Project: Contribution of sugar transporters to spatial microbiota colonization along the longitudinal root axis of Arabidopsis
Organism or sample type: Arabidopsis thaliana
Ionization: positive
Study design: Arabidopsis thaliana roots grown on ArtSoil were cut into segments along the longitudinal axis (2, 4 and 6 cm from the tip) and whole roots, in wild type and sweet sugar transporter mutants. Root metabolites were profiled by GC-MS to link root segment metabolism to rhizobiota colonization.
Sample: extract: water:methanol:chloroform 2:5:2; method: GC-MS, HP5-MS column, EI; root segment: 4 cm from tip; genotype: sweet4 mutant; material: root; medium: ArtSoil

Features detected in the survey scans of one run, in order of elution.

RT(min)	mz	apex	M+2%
7.00	191.0	2.0e3	-
7.00	221.0	1.3e3	-
7.01	190.0	4.9e3	-
7.01	219.0	3.3e3	-
7.01	175.0	1.9e3	-
7.01	116.0	1.5e3	-
7.02	204.0	3.3e3	-
7.02	145.0	2.3e3	-
7.02	173.0	2.2e3	-
7.02	189.0	2.1e3	-
7.04	125.0	8.0e3	-
7.04	169.0	5.4e3	-
7.04	95.0	2.9e3	-
7.04	221.1	3.0e3	-
7.04	205.0	2.5e3	-
7.04	162.0	1.6e3	-
7.04	225.0	4.2e3	-
7.08	150.0	7.6e3	-
7.08	151.0	2.2e3	-
7.08	122.0	2.1e3	-
7.12	199.0	3.4e3	-
7.13	197.9	1.4e3	-
7.13	99.0	1.1e4	-
7.13	189.1	8.6e3	-
7.13	113.0	7.6e3	-
7.13	151.0	7.5e3	-
7.13	129.0	5.1e3	-
7.13	224.0	2.8e3	-
7.13	137.0	2.4e3	-
7.13	127.9	2.0e3	-
7.13	85.1	1.1e4	-
7.13	114.0	8.1e3	-
7.13	66.9	4.8e3	-
7.13	233.1	1.3e3	-
7.14	143.0	4.7e3	-
7.15	177.0	3.7e3	-
7.16	248.9	1.7e3	-
7.16	252.9	1.3e3	-
7.16	109.0	2.7e3	-
7.16	339.0	2.7e3	-
7.16	250.9	2.3e3	-
7.16	170.0	2.2e3	-
7.16	125.0	2.1e3	-
7.16	323.0	1.5e3	-
7.16	95.0	1.5e3	-
7.16	153.0	1.3e3	-
7.16	112.1	3.4e3	-
7.17	142.0	8.8e3	-
7.17	98.0	3.8e3	-
7.17	84.0	3.5e3	-
7.17	113.1	8.0e3	-
7.21	129.0	1.0e4	-
7.21	173.0	7.2e3	15
7.21	160.1	5.4e3	10
7.21	99.1	5.3e3	-
7.21	143.0	4.4e3	-
7.21	145.0	2.4e3	-
7.21	116.0	8.1e3	-
7.21	132.0	5.2e3	-
7.22	111.0	3.8e3	-
7.22	82.0	1.4e3	-
7.22	68.1	1.4e3	-
7.24	165.0	2.1e3	-
7.28	86.1	8.7e3	-
7.28	165.0	3.1e3	-
7.28	267.0	6.8e3	-
7.29	355.1	7.9e3	-
7.29	356.1	3.2e3	-
7.29	267.9	2.2e3	-
7.29	357.0	1.9e3	12
7.29	167.0	1.6e3	-
7.30	152.0	4.6e3	-
7.30	221.0	1.6e3	-
7.30	140.0	1.3e3	-
7.33	71.1	1.2e4	-
7.33	85.1	9.8e3	-
7.33	99.1	2.9e3	-
7.34	191.0	2.5e3	-
7.37	201.1	2.7e3	-
7.39	145.0	1.8e3	-
7.39	117.0	9.8e3	-
7.39	132.0	4.4e3	-
7.39	129.0	2.6e3	-
7.39	95.0	1.4e3	-
7.41	152.0	1.6e3	-
7.41	128.0	2.2e3	-
7.42	266.9	4.7e3	17
7.42	355.0	4.0e3	-
7.43	356.0	1.7e3	-
7.44	159.0	4.4e3	-
7.44	115.0	3.2e3	-
7.44	114.0	2.3e3	-
7.44	216.0	5.5e3	12
7.44	188.1	4.7e3	22
7.45	146.1	4.3e3	-
7.45	102.0	2.5e3	-
7.45	116.0	1.9e3	-
7.46	179.0	2.8e3	-
7.46	151.0	1.4e3	-
7.47	165.0	5.5e3	-
